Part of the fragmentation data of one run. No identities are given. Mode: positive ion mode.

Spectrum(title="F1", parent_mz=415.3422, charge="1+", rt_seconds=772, mz_array=[171.0140, 155.0189, 197.0661, 153.0035, 137.0087, 123.0245], intensity_array=[100, 23, 20, 17, 5, 3])

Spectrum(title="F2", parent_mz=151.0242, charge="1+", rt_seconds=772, mz_array=[151.0244, 81.0704, 95.0857, 67.0548, 128.0195, 105.0703, 109.0645, 109.1016, 100.0242, 123.1169, 123.0800, 91.0544], intensity_array=[100, 80, 68, 59, 57, 47, 42, 42, 39, 32, 31, 30])

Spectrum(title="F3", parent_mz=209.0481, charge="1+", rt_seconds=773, mz_array=[209.0479, 133.0328, 59.9856], intensity_array=[100, 33, 29])

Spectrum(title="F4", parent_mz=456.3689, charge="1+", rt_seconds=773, mz_array=[171.0140, 197.0657, 216.9900, 155.0193, 153.0034, 216.9633, 303.3309, 179.0569, 137.0087, 185.9384, 342.8875, 320.9785, 181.0698, 110.0572, 165.1780, 73.0170, 103.8471], intensity_array=[100, 37, 21, 19, 18, 13, 10, 8, 5, 5, 5, 5, 5, 5, 5, 4, 4])

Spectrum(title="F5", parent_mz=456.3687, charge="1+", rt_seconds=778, mz_array=[171.0138, 197.0661, 155.0192, 153.0030, 219.0381, 219.0139, 303.3347, 137.0090, 433.3532, 74.0968, 51.9736], intensity_array=[100, 37, 28, 27, 12, 10, 9, 9, 6, 5, 5])

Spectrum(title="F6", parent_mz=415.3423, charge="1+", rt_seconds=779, mz_array=[171.0140, 155.0192, 197.0664, 153.0036, 137.0086, 181.0709, 224.2710], intensity_array=[100, 27, 22, 17, 4, 4, 3])

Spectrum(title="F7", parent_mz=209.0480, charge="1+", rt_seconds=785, mz_array=[209.0481, 203.9387, 81.0701, 95.0857, 150.0379, 80.0540], intensity_array=[100, 53, 53, 46, 44, 44])

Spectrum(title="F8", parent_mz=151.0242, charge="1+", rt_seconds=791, mz_array=[151.0246, 95.0861, 109.0651, 128.0197, 123.0812, 146.0305, 100.0245, 81.0703, 93.0545], intensity_array=[100, 83, 67, 61, 48, 43, 39, 36, 31])

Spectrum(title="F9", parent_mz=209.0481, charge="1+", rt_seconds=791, mz_array=[209.0479, 67.0793, 64.9116, 69.0707], intensity_array=[100, 32, 30, 30])

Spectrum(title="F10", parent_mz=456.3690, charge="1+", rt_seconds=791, mz_array=[171.0139, 197.0662, 155.0193, 153.0034, 218.7454, 137.0091, 303.3311, 252.2898, 378.0777], intensity_array=[100, 33, 26, 16, 13, 7, 5, 5, 4])

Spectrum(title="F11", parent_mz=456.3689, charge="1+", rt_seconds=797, mz_array=[171.0139, 197.0653, 155.0192, 153.0033, 221.9969, 181.0716], intensity_array=[100, 35, 25, 22, 12, 8])

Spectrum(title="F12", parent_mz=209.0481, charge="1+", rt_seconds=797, mz_array=[209.0477, 185.8083, 87.0072], intensity_array=[100, 27, 25])

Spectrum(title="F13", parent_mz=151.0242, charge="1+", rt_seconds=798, mz_array=[151.0242, 95.0861, 81.0703, 128.0196, 105.0705, 109.0655, 100.0251, 109.1016, 123.0444, 146.0296], intensity_array=[100, 42, 35, 34, 31, 30, 30, 28, 26, 25])

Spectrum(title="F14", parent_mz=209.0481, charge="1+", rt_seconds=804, mz_array=[209.0471, 67.3555, 75.6516, 155.7509, 65.5335, 53.7039], intensity_array=[100, 58, 54, 51, 49, 43])

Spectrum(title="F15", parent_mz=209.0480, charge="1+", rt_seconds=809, mz_array=[209.0479, 107.0859], intensity_array=[100, 42])

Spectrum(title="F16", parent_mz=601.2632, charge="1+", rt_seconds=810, mz_array=[601.2633, 216.8728, 270.9861, 303.3402, 216.8475, 345.0227, 594.9099, 472.4636, 103.9003], intensity_array=[100, 16, 13, 5, 5, 4, 4, 3, 3])

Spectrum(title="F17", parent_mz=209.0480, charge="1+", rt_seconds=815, mz_array=[209.0471, 207.0329, 73.9631], intensity_array=[100, 51, 46])

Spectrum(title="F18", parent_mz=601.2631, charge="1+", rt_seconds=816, mz_array=[601.2623, 216.8695, 270.9862, 303.3148, 345.0251, 208.2471, 429.6978, 572.8743, 174.1197], intensity_array=[100, 26, 13, 8, 5, 4, 4, 4, 4])

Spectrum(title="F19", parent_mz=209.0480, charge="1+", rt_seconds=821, mz_array=[209.0484, 207.0326, 120.0561], intensity_array=[100, 44, 37])

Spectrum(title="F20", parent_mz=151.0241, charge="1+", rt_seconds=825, mz_array=[151.0244, 81.0705, 109.0651, 123.0807, 128.0196, 95.0858, 67.0549, 100.0246, 97.0261], intensity_array=[100, 79, 66, 64, 55, 49, 48, 48, 37])

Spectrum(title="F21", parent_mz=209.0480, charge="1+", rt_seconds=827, mz_array=[209.0456, 160.9031, 67.0813, 92.0647, 111.0935], intensity_array=[100, 56, 52, 52, 51])

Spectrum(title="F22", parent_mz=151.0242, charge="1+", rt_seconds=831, mz_array=[151.0249, 95.0862, 128.0196, 81.0705, 109.0653, 107.0852, 91.0581, 123.0816, 100.0249, 95.0485, 65.0419], intensity_array=[100, 98, 72, 70, 66, 57, 56, 50, 48, 43, 40])

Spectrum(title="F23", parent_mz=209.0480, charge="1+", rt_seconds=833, mz_array=[209.0482, 53.9477, 54.9455, 53.9973], intensity_array=[100, 32, 30, 27])

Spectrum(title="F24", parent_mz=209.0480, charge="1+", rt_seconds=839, mz_array=[209.0477, 148.8371, 108.0235], intensity_array=[100, 62, 45])

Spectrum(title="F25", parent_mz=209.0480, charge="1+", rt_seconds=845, mz_array=[209.0470, 169.8079, 191.8750], intensity_array=[100, 62, 53])

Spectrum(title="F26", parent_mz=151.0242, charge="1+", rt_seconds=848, mz_array=[151.0242, 95.0854, 128.0195, 109.0650, 81.0702, 105.0701, 123.0807, 100.0253, 109.1017, 133.1011, 101.8491, 73.0476, 118.0356, 107.0387], intensity_array=[100, 68, 60, 57, 51, 49, 45, 37, 37, 35, 33, 32, 32, 30])

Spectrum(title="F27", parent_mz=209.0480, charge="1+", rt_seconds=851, mz_array=[209.0471, 84.9488, 77.0943, 183.0205, 132.8460], intensity_array=[100, 77, 68, 66, 66])

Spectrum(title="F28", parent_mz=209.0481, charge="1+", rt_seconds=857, mz_array=[209.0475, 81.5975, 68.7751, 69.1552], intensity_array=[100, 48, 48, 48])

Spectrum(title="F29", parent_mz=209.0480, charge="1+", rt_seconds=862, mz_array=[209.0471, 116.8917, 201.8800], intensity_array=[100, 50, 44])

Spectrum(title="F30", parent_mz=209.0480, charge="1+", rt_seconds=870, mz_array=[209.0479, 116.1512, 121.9895, 118.8449, 78.9314], intensity_array=[100, 37, 37, 34, 31])

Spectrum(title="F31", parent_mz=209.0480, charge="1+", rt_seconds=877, mz_array=[209.0472, 203.9384], intensity_array=[100, 43])

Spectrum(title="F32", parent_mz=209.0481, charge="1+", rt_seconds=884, mz_array=[209.0474, 203.9382, 70.0163, 124.1600], intensity_array=[100, 36, 26, 26])

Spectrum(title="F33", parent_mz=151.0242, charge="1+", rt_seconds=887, mz_array=[151.0241, 128.0196, 95.0861, 109.0650, 100.0246, 67.0548], intensity_array=[100, 64, 37, 35, 31, 30])

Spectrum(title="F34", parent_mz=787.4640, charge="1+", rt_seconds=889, mz_array=[561.4482, 217.0655, 323.2209, 184.0738, 303.3199, 780.4115, 558.6451, 311.3251, 286.7110], intensity_array=[100, 28, 14, 14, 10, 6, 5, 5, 5])

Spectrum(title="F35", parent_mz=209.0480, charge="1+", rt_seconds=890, mz_array=[209.0481, 56.9649, 52.9915], intensity_array=[100, 49, 43])

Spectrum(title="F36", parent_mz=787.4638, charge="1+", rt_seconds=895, mz_array=[561.4495, 216.7614, 323.2182, 303.3361, 184.0741, 353.2651, 154.0133, 527.2745, 379.3027, 55.9395, 82.0855], intensity_array=[100, 33, 14, 10, 8, 6, 5, 4, 4, 4, 4])

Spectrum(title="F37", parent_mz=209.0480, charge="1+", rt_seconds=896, mz_array=[209.0476, 135.1170, 195.7883], intensity_array=[100, 32, 28])

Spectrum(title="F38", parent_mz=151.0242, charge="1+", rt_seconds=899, mz_array=[128.0193, 151.0241, 95.0860, 81.0702, 109.1017, 67.0547, 109.0649, 100.0243, 128.8845], intensity_array=[100, 86, 84, 54, 49, 48, 46, 43, 36])

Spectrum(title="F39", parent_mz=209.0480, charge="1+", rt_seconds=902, mz_array=[209.0480, 61.0272], intensity_array=[100, 43])

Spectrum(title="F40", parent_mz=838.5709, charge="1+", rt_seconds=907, mz_array=[74.0971, 216.9292, 303.3232, 729.3589, 223.0994, 791.5793, 335.9966, 188.0330, 71.0857, 171.0573, 199.0799], intensity_array=[100, 31, 12, 5, 5, 5, 5, 5, 5, 5, 4])

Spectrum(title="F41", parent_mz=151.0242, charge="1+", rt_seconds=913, mz_array=[128.0194, 109.0651, 151.0251, 95.0857, 100.0246, 81.0708, 67.0549, 105.0703, 51.0057], intensity_array=[100, 81, 72, 71, 70, 70, 70, 50, 44])

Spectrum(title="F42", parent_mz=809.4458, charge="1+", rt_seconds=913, mz_array=[809.4471, 583.2527, 553.2025, 329.0277, 270.9851, 303.3389, 288.9966, 271.1630, 301.2133, 198.9655, 89.9419, 459.0783, 472.1946, 283.0290, 551.2089, 276.1362], intensity_array=[100, 53, 32, 28, 25, 9, 8, 8, 7, 5, 4, 4, 4, 4, 4, 4])

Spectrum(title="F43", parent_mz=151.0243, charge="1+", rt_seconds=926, mz_array=[128.0199, 151.0242, 100.0249, 86.9933, 105.0034, 141.9518, 82.0145, 73.0478, 68.9360, 105.0698, 67.9356, 90.0499, 93.0706], intensity_array=[100, 73, 72, 47, 44, 41, 40, 39, 37, 35, 35, 32, 32])

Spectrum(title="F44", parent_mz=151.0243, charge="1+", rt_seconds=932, mz_array=[128.0198, 151.0247, 95.0867, 146.0297, 109.9029, 96.0953, 105.0033, 114.0475, 127.8321], intensity_array=[100, 99, 56, 47, 34, 34, 30, 28, 28])

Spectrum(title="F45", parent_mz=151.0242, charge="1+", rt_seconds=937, mz_array=[151.0245, 128.0199, 109.9033, 146.0304, 100.0250, 81.0707, 68.9434, 95.0864, 118.0356, 148.9777], intensity_array=[100, 82, 44, 43, 42, 36, 33, 33, 31, 26])

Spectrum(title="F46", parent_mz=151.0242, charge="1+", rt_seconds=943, mz_array=[151.0243, 128.0197, 109.0647, 123.0812, 95.0859, 86.9933, 105.0699], intensity_array=[100, 65, 56, 52, 44, 36, 28])

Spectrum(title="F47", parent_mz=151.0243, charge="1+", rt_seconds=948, mz_array=[151.0245, 117.9668, 128.0195, 109.0649, 81.0704, 140.9832, 100.0248, 148.9780, 136.9166], intensity_array=[100, 55, 45, 35, 33, 33, 32, 28, 24])

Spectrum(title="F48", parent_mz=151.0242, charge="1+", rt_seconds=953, mz_array=[151.0243, 128.0191, 95.0858, 140.9825, 148.9773, 100.0247, 117.9653, 123.0810, 58.0519, 58.0445], intensity_array=[100, 38, 32, 24, 24, 21, 20, 18, 18, 17])

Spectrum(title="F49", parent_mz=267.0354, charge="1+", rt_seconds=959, mz_array=[91.0578, 73.0474, 229.0016, 252.9842, 227.0213, 265.0211, 267.0348, 193.8636], intensity_array=[100, 98, 37, 23, 13, 13, 13, 11])

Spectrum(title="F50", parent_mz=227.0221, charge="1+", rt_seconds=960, mz_array=[227.0211, 69.0703, 86.0966], intensity_array=[100, 22, 19])

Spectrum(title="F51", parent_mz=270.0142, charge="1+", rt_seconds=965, mz_array=[224.2670, 89.8858, 63.0520, 135.8275, 262.3074, 93.0563], intensity_array=[100, 57, 54, 51, 50, 47])

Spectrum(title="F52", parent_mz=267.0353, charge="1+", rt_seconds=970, mz_array=[73.0474, 91.0578, 229.0014, 252.9833, 265.0196, 267.0356, 227.0226, 251.0045, 225.0439, 247.0121, 240.9469, 220.2789, 211.0269, 248.9898, 75.0266], intensity_array=[100, 98, 37, 25, 23, 22, 11, 8, 7, 7, 5, 4, 4, 4, 3])

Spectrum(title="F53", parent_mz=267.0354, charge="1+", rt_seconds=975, mz_array=[91.0579, 73.0474, 229.0017, 252.9836, 267.0352, 265.0204, 217.8286, 227.0218, 247.0114, 251.0038, 225.0423, 240.9460, 250.9675, 211.0269, 248.9891], intensity_array=[100, 94, 40, 30, 25, 22, 11, 10, 8, 8, 6, 5, 4, 4, 4])

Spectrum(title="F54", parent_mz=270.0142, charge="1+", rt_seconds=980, mz_array=[224.2615, 73.0474, 263.2431, 180.0716, 202.1274, 113.1457], intensity_array=[100, 67, 58, 57, 54, 51])

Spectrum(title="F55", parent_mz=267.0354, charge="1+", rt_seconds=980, mz_array=[91.0579, 73.0474, 229.0013, 252.9832, 265.0199, 267.0356, 227.0209, 251.0054, 240.9477, 247.0124, 225.0434, 211.0271, 250.9672, 248.9901, 243.0164, 61.0113], intensity_array=[100, 98, 38, 31, 19, 18, 11, 9, 7, 6, 5, 5, 5, 4, 4, 3])

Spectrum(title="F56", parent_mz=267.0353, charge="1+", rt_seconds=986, mz_array=[91.0579, 73.0474, 229.0016, 265.0203, 267.0343, 252.9835, 227.0225, 240.9468, 251.0044, 225.0421, 211.0268, 247.0122, 248.9893, 220.9930, 75.0267, 223.0283], intensity_array=[100, 94, 38, 22, 20, 20, 13, 8, 8, 6, 6, 6, 5, 4, 4, 3])

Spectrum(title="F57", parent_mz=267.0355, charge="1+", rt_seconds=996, mz_array=[91.0579, 73.0474, 229.0015, 252.9834, 267.0353, 265.0198, 227.0219, 251.0050, 211.0273, 240.9459, 250.9690, 225.0428, 247.0124], intensity_array=[100, 95, 35, 28, 19, 16, 11, 8, 8, 7, 6, 5, 4])

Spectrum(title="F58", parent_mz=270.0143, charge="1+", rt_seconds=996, mz_array=[220.1871, 131.2636, 51.8873, 106.6009], intensity_array=[100, 46, 45, 44])

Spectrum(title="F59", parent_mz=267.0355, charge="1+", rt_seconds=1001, mz_array=[73.0474, 91.0579, 229.0017, 252.9832, 267.0350, 265.0201, 227.0231, 211.0268, 225.0428, 240.9477, 247.0122, 251.0037, 250.9694, 220.2606, 248.9894, 75.0271], intensity_array=[100, 98, 42, 25, 24, 22, 10, 8, 7, 6, 6, 6, 6, 5, 3, 3])

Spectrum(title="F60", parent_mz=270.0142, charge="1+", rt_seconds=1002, mz_array=[181.1785, 207.2354, 141.8893], intensity_array=[100, 91, 85])

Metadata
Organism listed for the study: Cyanobacteria
MS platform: Q Exactive HF
Setting: shaking flask culture
Extract: 80% methanol
Material: cell pellet
Study: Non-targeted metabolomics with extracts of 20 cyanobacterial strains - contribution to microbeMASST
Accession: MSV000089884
